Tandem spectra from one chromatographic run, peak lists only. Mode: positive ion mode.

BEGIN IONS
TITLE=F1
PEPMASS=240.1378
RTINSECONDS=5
223.106 100
127.079 68
195.108 18
133.084 15
180.966 13
198.087 9
195.120 4
73.029 3
END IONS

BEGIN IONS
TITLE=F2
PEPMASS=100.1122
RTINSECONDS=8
55.054 100
83.083 86
100.109 77
53.039 3
END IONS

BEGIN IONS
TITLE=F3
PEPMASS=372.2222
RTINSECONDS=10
355.113 100
355.197 88
327.207 27
89.063 11
100.110 8
88.115 7
133.084 4
59.060 3
END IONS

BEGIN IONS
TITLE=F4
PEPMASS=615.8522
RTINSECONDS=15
133.087 100
177.112 82
89.061 68
221.137 45
199.124 28
265.164 27
124.080 23
613.145 20
73.029 19
146.093 19
87.045 19
80.057 18
168.104 18
476.303 17
102.069 17
353.221 16
615.846 16
243.153 15
309.196 15
590.376 14
190.118 14
503.323 13
END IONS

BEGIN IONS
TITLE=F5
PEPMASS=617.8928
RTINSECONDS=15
133.086 100
177.111 83
89.061 67
221.138 44
617.889 37
124.081 30
73.031 27
146.094 25
265.167 24
616.306 22
199.125 22
309.190 18
87.046 18
353.216 16
614.972 16
616.220 15
102.069 15
616.387 15
243.152 14
168.107 13
459.282 13
155.098 13
END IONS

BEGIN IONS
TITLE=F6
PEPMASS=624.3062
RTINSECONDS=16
133.086 100
177.112 77
89.061 61
221.138 41
624.301 25
124.080 24
622.662 22
265.165 21
73.030 20
199.125 18
622.572 18
621.024 17
243.151 16
87.045 16
146.093 15
309.193 15
622.755 14
155.099 14
102.068 14
353.213 13
168.106 10
520.336 10
END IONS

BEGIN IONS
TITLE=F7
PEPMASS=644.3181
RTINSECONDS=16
133.086 100
177.112 83
89.061 59
221.138 51
644.316 29
124.082 22
73.029 19
199.126 19
642.676 18
642.582 18
265.165 16
146.094 16
642.766 16
155.099 16
87.046 15
353.217 15
102.068 14
168.106 14
243.150 14
309.190 14
459.279 12
608.385 10
END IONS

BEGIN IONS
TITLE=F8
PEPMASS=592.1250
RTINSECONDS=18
133.080 100
177.104 80
89.056 58
221.129 42
124.075 24
73.027 23
199.116 19
575.263 17
265.153 16
87.040 16
146.086 15
102.062 15
243.140 14
155.092 13
583.309 12
353.204 11
590.519 11
168.099 11
415.237 11
309.173 11
295.676 11
564.344 11
END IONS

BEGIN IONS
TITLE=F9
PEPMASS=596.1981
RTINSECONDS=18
133.086 100
177.112 76
89.061 60
221.138 39
594.547 26
124.080 26
73.030 23
265.165 20
199.123 19
87.044 17
146.093 16
596.196 15
594.636 15
243.150 14
155.100 13
102.069 12
309.190 11
353.212 11
591.362 10
168.106 10
594.463 10
397.237 10
END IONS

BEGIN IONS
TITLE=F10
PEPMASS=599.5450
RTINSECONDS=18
177.112 100
133.085 98
590.865 75
89.061 69
221.138 52
353.220 23
265.166 21
73.031 19
124.080 18
199.124 17
597.960 16
599.544 16
591.361 16
459.283 16
309.192 14
243.151 14
87.045 13
146.094 13
102.068 13
397.244 13
155.098 13
415.251 11
END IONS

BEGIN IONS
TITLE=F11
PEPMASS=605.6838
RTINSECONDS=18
133.085 100
177.112 70
89.061 69
605.684 45
221.137 43
73.031 25
87.045 25
265.164 25
603.786 24
124.080 22
603.881 19
309.193 17
547.339 16
573.359 15
415.254 15
168.104 14
520.328 13
602.075 13
243.151 12
175.097 12
199.123 12
190.119 11
END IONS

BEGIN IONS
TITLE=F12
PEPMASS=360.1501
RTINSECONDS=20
145.043 100
127.033 98
163.053 70
325.100 52
85.026 44
289.081 21
97.025 18
343.110 17
259.070 15
180.079 15
69.032 14
198.089 9
307.090 9
115.034 5
99.039 4
277.081 4
109.024 4
55.018 3
271.069 3
101.019 3
57.033 3
73.027 2
END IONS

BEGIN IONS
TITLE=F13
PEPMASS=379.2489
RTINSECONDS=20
362.221 100
370.735 89
379.249 54
133.086 39
89.060 32
177.111 25
221.138 14
199.124 8
371.234 8
265.163 7
155.099 6
73.030 6
362.722 6
243.151 6
102.068 5
80.055 4
361.162 4
124.080 4
87.045 4
318.194 3
340.205 3
146.094 3
END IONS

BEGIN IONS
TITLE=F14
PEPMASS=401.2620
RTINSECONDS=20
392.748 100
384.235 82
401.262 72
133.085 33
89.060 26
177.113 26
221.138 14
155.099 8
265.164 7
199.125 7
73.030 6
243.153 6
384.736 5
393.256 4
397.242 4
362.226 4
219.121 3
353.221 3
309.190 3
102.068 3
175.098 3
80.054 2
END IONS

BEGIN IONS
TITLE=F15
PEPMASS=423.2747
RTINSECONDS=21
365.106 100
414.762 28
406.248 16
203.052 11
133.085 10
423.274 8
89.060 7
185.042 6
177.112 6
221.139 4
155.098 2
415.262 2
243.150 2
309.195 1
73.030 1
199.124 1
397.243 1
265.166 1
END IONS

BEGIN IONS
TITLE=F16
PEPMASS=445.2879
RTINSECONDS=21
445.287 100
436.774 85
428.261 38
133.085 34
89.061 20
177.113 18
221.138 8
265.161 7
437.269 6
309.189 5
155.095 4
114.896 4
87.046 3
73.029 3
384.240 3
414.756 3
199.124 3
428.766 3
80.056 3
124.079 3
406.254 2
243.148 2
END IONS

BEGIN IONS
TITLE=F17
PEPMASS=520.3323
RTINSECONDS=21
520.332 100
503.304 53
133.086 10
89.060 5
177.110 5
422.189 4
459.284 3
415.254 2
221.137 2
309.186 2
175.099 1
353.218 1
371.231 1
471.173 1
518.681 1
441.261 1
87.047 1
485.299 1
283.181 1
397.239 1
265.168 1
END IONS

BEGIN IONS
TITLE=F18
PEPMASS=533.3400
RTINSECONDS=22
533.342 100
524.826 64
381.081 47
383.079 26
177.109 18
133.087 11
89.060 9
136.940 8
243.150 6
500.564 5
114.896 5
451.207 5
449.170 5
516.320 5
234.915 4
265.167 4
116.887 4
294.886 4
268.830 4
87.046 4
112.893 4
435.196 4
END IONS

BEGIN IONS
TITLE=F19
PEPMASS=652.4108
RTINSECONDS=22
652.410 100
635.377 31
554.263 9
133.087 5
177.110 4
89.061 3
381.081 2
591.940 2
554.854 1
265.166 1
454.221 1
441.262 1
221.139 1
592.929 1
541.258 1
590.940 1
613.339 1
353.223 1
503.300 1
485.296 1
547.321 1
456.719 1
END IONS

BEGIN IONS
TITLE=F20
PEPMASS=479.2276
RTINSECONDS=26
479.228 100
419.034 32
381.079 27
136.939 3
256.980 2
166.951 2
196.961 1
473.300 1
148.941 1
END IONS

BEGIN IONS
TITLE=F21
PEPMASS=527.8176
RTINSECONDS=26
527.817 100
519.304 39
497.237 22
365.160 13
453.209 12
409.182 11
133.085 9
321.131 8
89.061 5
519.807 5
262.129 5
277.103 5
177.111 5
511.237 4
240.116 4
353.215 3
463.247 3
284.144 2
259.208 2
356.206 2
221.141 2
57.074 2
END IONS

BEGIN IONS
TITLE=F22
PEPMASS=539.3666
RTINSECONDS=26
539.365 100
530.853 55
133.086 22
177.112 15
89.061 11
221.137 10
441.190 8
522.336 8
459.280 7
327.202 7
531.348 6
520.330 6
371.228 6
344.228 6
503.302 5
283.176 5
353.213 4
147.080 4
415.254 4
476.304 4
265.163 4
199.125 4
END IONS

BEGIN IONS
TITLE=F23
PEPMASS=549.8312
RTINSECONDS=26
549.830 100
541.317 27
541.261 15
497.237 13
365.158 9
409.185 9
453.210 8
133.086 8
321.131 6
89.061 5
177.112 5
284.146 4
262.131 3
353.213 3
541.826 3
218.102 2
240.116 2
397.244 2
265.161 2
259.205 2
309.191 2
356.211 2
END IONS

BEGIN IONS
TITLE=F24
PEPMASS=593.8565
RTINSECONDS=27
593.854 100
585.343 15
585.288 12
541.260 10
133.086 6
497.231 6
365.156 4
453.210 4
409.181 4
89.061 3
221.140 2
177.112 2
555.262 2
259.206 2
309.193 2
218.102 2
240.117 2
409.195 2
147.081 2
353.215 2
585.843 1
577.336 1
END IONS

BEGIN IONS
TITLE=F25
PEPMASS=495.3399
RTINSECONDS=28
495.338 100
486.826 65
133.086 23
177.113 17
478.311 16
89.061 11
459.279 10
415.254 9
327.203 9
221.139 9
239.149 8
283.176 8
371.228 8
476.306 5
147.081 5
199.125 5
309.193 4
487.328 4
430.769 4
57.073 4
265.165 3
259.204 3
END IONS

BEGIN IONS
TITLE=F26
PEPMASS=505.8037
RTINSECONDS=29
505.804 100
497.291 47
497.236 16
453.206 15
321.129 10
365.158 8
409.185 8
240.117 5
133.086 5
89.061 5
221.136 4
441.227 4
177.111 4
284.145 4
277.102 4
504.202 4
233.077 3
175.094 3
309.189 3
306.157 3
353.215 3
334.194 3
END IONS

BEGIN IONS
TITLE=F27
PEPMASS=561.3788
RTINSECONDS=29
561.377 100
552.864 27
133.086 10
177.112 7
544.349 5
89.061 5
221.138 4
503.307 4
520.329 4
327.200 3
547.334 3
259.204 3
415.255 2
459.282 2
432.195 2
371.227 2
283.174 2
344.228 2
265.165 2
219.124 2
175.095 2
496.801 2
END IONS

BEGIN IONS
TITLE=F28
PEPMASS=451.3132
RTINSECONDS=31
451.314 100
442.800 69
434.286 36
133.086 25
177.111 19
283.176 18
89.061 17
239.148 17
371.227 12
147.081 11
221.140 11
415.256 11
327.204 10
57.072 8
315.219 8
391.176 7
195.124 7
191.107 7
432.278 7
345.742 6
367.757 6
259.207 6
END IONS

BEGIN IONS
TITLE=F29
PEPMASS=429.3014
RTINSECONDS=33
420.785 100
429.296 85
412.274 58
133.086 39
239.149 24
177.109 23
89.060 20
283.179 19
315.219 15
371.229 14
221.139 14
57.072 13
195.119 13
147.079 12
265.162 11
271.193 9
243.148 8
191.111 7
219.126 7
212.144 6
233.190 6
173.098 6
END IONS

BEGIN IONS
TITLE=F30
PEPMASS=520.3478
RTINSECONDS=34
520.345 100
503.319 43
221.154 10
177.126 6
133.085 5
447.255 3
89.061 3
265.180 3
177.112 2
121.065 2
147.080 2
459.301 2
165.089 1
255.158 1
309.208 1
415.265 1
209.122 1
148.076 1
167.104 1
203.149 1
274.141 1
459.280 1
END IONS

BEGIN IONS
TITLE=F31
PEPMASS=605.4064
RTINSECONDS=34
605.400 100
596.889 24
133.086 9
177.112 6
89.061 4
221.139 3
591.360 3
547.333 3
588.374 3
277.215 2
415.250 2
540.827 2
371.228 2
503.302 2
233.190 2
564.352 2
265.164 2
459.281 2
147.080 2
597.395 2
353.215 2
87.045 2
END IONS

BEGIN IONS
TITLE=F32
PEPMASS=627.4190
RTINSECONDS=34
627.416 100
618.903 24
133.085 10
177.112 7
89.061 6
221.137 4
608.379 4
459.279 3
591.356 3
564.359 3
619.402 3
547.335 3
432.278 2
371.227 2
277.217 2
415.251 2
265.164 2
610.392 2
503.306 2
476.302 2
309.191 2
233.188 2
END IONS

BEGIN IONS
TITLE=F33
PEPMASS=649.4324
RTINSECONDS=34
649.426 100
640.915 19
133.085 8
177.112 5
89.060 3
221.139 3
608.386 3
277.216 2
641.420 2
591.359 2
547.328 2
459.279 2
632.397 2
476.307 2
309.190 2
353.217 2
520.332 2
564.354 2
432.278 2
584.851 2
635.388 1
175.097 1
END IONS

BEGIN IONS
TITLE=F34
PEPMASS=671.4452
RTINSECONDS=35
671.441 100
662.927 18
133.085 10
177.112 6
89.060 4
652.418 3
221.137 3
663.428 3
635.384 2
564.356 2
503.306 2
591.354 2
459.276 2
608.379 2
476.302 2
547.330 2
265.163 2
309.190 2
432.283 2
353.214 2
520.326 2
175.097 1
END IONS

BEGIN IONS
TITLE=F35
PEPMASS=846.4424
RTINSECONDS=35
415.211 100
432.238 40
846.435 36
119.085 12
281.136 6
135.080 3
295.116 2
397.202 1
END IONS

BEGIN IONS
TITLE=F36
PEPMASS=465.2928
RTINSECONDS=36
465.292 100
456.783 9
277.215 9
400.720 7
103.039 6
133.085 6
57.073 6
165.093 4
233.189 4
337.148 4
209.116 4
131.070 3
293.118 3
191.092 3
121.064 3
89.062 3
321.240 3
117.019 3
119.076 2
177.113 2
345.742 2
249.097 2
END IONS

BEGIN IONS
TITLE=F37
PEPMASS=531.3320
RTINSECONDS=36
531.331 100
522.813 12
277.216 6
233.188 5
466.758 5
133.084 4
367.759 4
147.072 4
121.064 4
321.242 3
279.153 3
177.113 3
103.041 3
57.073 2
191.102 2
487.233 2
89.061 2
335.224 2
381.162 2
425.200 2
209.117 2
219.128 2
END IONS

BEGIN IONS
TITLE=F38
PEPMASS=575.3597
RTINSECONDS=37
575.359 100
566.842 14
277.219 5
133.086 4
233.189 3
269.092 3
165.090 3
567.352 2
510.780 2
103.040 2
557.835 2
89.061 2
147.064 2
87.046 2
177.112 2
131.068 2
303.227 2
193.120 2
337.150 2
121.067 1
209.119 1
321.247 1
END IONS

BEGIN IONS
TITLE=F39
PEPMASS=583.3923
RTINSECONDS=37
583.391 100
574.878 36
133.086 13
177.112 10
89.061 7
221.138 5
277.217 5
575.381 4
564.356 3
566.367 3
415.254 3
371.224 3
547.329 3
518.815 3
459.277 3
503.304 3
327.201 3
233.188 2
520.330 2
147.080 2
388.256 2
265.164 2
END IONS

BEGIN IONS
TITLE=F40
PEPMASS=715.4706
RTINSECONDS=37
715.467 100
706.952 10
133.085 6
177.112 4
707.459 3
89.061 3
696.440 2
520.330 2
221.135 2
503.305 2
652.397 2
547.333 2
591.360 2
564.362 2
432.284 2
175.094 1
459.275 1
608.375 1
309.188 1
353.216 1
397.241 1
476.308 1
END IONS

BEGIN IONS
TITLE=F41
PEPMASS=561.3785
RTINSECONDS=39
561.378 100
552.865 41
133.086 15
177.112 9
89.061 8
496.802 6
277.216 6
221.138 5
544.352 4
233.192 4
459.275 4
371.226 4
503.307 4
520.331 3
415.256 3
265.164 3
327.202 3
553.366 3
147.079 3
547.325 3
353.216 2
175.097 2
END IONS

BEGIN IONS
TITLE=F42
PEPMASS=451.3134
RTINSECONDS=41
451.313 100
442.799 78
133.085 24
386.737 21
89.060 16
177.111 16
434.285 14
277.216 12
121.065 11
57.072 11
221.136 8
165.089 8
147.080 8
233.188 7
239.147 7
283.172 6
371.228 6
378.222 6
415.251 5
209.116 5
195.122 5
443.303 4
END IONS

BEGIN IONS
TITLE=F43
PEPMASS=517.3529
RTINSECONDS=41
517.353 100
508.839 68
133.086 23
452.778 23
177.112 17
89.061 15
277.216 14
233.189 10
221.138 10
121.065 8
57.073 6
509.340 6
500.326 6
165.091 6
147.080 5
459.280 5
283.176 4
265.165 4
327.201 4
175.097 4
503.305 4
209.117 4
END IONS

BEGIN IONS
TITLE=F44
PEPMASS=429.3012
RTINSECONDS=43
429.300 100
420.787 81
364.724 21
133.085 19
412.272 17
277.215 15
89.061 14
57.072 14
177.111 14
121.065 13
165.089 10
233.190 9
221.137 7
415.254 6
147.081 6
209.116 5
239.149 5
283.174 5
356.215 5
371.228 4
195.122 4
327.200 4
END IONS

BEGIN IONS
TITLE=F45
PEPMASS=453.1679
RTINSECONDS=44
453.166 100
444.304 32
388.240 10
133.086 8
89.061 6
387.739 5
57.073 5
121.064 5
177.115 3
435.795 3
234.191 3
443.800 3
278.222 2
165.091 2
233.194 2
134.089 2
277.217 2
279.222 2
379.729 2
122.068 2
178.114 2
147.080 2
END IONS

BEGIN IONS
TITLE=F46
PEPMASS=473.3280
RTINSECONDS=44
473.326 100
464.813 82
408.750 40
133.086 23
277.216 19
177.112 16
121.065 16
89.061 16
233.189 14
57.073 12
165.090 10
221.137 8
400.237 6
456.302 6
147.080 6
209.117 5
459.282 5
465.317 5
265.165 4
175.098 4
87.044 4
199.125 4
END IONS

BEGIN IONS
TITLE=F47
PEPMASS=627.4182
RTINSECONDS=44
627.417 100
618.905 19
133.085 8
177.111 6
277.217 4
89.061 4
608.385 4
233.190 3
221.138 3
353.217 2
503.307 2
619.420 2
564.364 2
397.242 2
562.838 2
610.391 2
199.128 1
309.190 1
175.093 1
415.257 1
459.276 1
371.234 1
END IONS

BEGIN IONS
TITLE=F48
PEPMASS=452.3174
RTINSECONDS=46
443.304 100
452.317 70
443.804 51
387.241 45
133.086 34
121.065 29
57.073 28
89.062 24
277.217 20
177.112 20
165.091 18
387.741 17
233.190 15
278.220 13
378.728 10
234.193 9
386.739 9
209.117 9
221.138 8
122.068 8
147.080 8
134.090 6
END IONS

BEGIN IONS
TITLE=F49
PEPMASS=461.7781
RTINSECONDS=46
461.777 100
444.305 65
453.263 44
444.288 28
397.211 24
133.087 17
165.095 16
277.225 12
121.068 10
249.186 8
177.112 7
312.179 7
57.072 6
89.058 5
147.079 5
233.188 4
209.114 4
453.769 3
303.232 2
250.188 2
57.077 2
161.089 2
END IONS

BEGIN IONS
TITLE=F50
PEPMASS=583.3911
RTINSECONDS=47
583.391 100
574.877 23
518.815 6
133.086 6
177.112 5
277.217 5
233.189 5
89.061 4
575.379 3
221.138 2
121.063 2
165.091 2
309.194 2
327.203 2
259.207 2
57.073 1
321.246 1
564.352 1
175.099 1
353.210 1
397.251 1
243.151 1
END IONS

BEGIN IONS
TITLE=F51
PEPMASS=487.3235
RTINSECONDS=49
487.321 100
478.796 15
121.063 9
233.188 7
408.761 6
57.073 6
209.116 6
277.211 5
89.064 4
430.764 4
259.209 4
133.086 4
87.046 4
422.719 4
177.108 3
135.078 3
283.174 3
177.119 3
478.781 2
469.783 2
165.090 2
294.170 2
END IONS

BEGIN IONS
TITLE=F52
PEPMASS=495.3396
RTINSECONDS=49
495.340 100
486.827 63
430.765 29
133.085 15
277.216 14
233.191 11
121.065 10
89.061 10
177.112 10
165.090 8
57.072 7
487.327 5
221.138 5
147.081 4
422.251 4
209.116 3
265.163 3
321.243 3
175.095 2
131.069 2
309.192 2
87.045 2
END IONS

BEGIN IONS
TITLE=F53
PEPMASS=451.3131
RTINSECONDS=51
451.313 100
442.801 88
386.738 43
133.085 24
121.065 21
57.072 19
277.216 19
89.060 17
177.111 15
165.091 15
233.190 14
378.224 9
209.116 7
221.137 7
147.079 6
443.299 5
321.242 4
87.045 3
353.218 3
265.164 3
309.189 3
175.095 3
END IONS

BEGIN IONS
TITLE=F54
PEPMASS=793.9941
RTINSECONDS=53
59.065 100
249.099 35
END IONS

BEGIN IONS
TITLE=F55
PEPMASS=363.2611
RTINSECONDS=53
363.263 100
147.077 24
277.221 22
233.189 20
163.113 11
89.062 10
57.076 8
87.045 6
133.086 5
354.754 4
177.105 3
175.105 3
118.079 2
END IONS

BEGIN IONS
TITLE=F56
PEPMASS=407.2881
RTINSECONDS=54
407.287 100
398.773 82
121.064 30
57.073 25
133.086 21
277.216 19
342.712 15
233.190 15
89.061 14
165.091 12
177.111 12
209.117 9
147.079 7
309.190 6
399.276 6
334.196 4
221.139 4
113.134 4
87.046 4
397.239 4
353.216 4
175.094 4
END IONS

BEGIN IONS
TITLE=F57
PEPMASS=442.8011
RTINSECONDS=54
442.800 100
386.749 35
121.064 22
425.284 14
147.083 12
57.072 8
277.223 7
89.065 6
133.082 5
89.059 3
END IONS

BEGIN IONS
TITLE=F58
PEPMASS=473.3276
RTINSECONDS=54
473.326 100
464.812 77
408.750 37
133.086 17
277.216 16
89.060 13
121.064 12
233.189 12
177.111 12
57.072 12
165.091 9
400.239 5
221.137 5
147.081 4
209.117 4
465.316 4
265.163 3
459.280 3
309.190 3
353.217 3
397.239 2
321.245 2
END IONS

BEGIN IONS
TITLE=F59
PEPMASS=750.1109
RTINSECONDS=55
733.456 100
733.496 75
705.430 74
89.062 61
221.115 55
275.200 46
205.103 40
59.065 39
133.086 32
277.223 31
57.075 28
191.089 26
END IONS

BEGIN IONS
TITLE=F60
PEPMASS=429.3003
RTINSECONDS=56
429.301 100
420.788 94
364.725 35
133.086 28
57.073 27
121.065 26
277.216 21
89.061 17
165.090 15
177.111 14
233.189 14
209.116 9
356.211 9
221.139 7
147.080 6
415.255 5
421.289 5
113.132 4
321.242 4
265.166 4
309.190 4
131.071 3
END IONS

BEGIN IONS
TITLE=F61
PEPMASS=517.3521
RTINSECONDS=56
517.353 100
508.839 52
452.777 18
277.216 12
133.086 12
233.190 9
89.061 8
121.065 7
177.112 6
509.340 6
165.091 5
57.073 4
221.138 4
147.081 3
87.046 2
321.243 2
209.118 2
397.245 2
444.268 2
309.192 2
459.278 2
175.097 2
END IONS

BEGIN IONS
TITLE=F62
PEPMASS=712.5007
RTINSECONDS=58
712.501 100
695.469 11
279.220 2
278.219 2
694.470 2
133.085 1
322.242 1
235.197 1
323.245 1
233.192 1
165.089 1
355.225 1
277.210 1
260.212 1
582.355 1
134.091 1
178.114 1
121.066 1
177.110 1
234.191 1
89.063 1
END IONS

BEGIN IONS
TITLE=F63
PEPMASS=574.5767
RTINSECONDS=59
557.360 100
275.196 34
59.062 12
121.061 12
231.175 11
147.084 11
175.100 7
133.095 4
131.069 4
89.058 3
233.195 3
END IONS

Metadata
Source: Rattus norvegicus
Study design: Rats selectively bred for low (LCR) or high (HCR) running capacity were sampled at rest or after 10 minutes of exercise. Mitochondria isolated from gastrocnemius muscle were profiled by lipidomics-style LC-MS. The design compares exercise versus rest and the two lines.
Strain: high capacity runner (HCR)
Method: positive mode
Treatment: rest (no exercise)
Material: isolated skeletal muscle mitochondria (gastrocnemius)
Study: Metabolomics Workbench ST000671 - GNPS - LCR/HCR rat mitochondrial study
Accession: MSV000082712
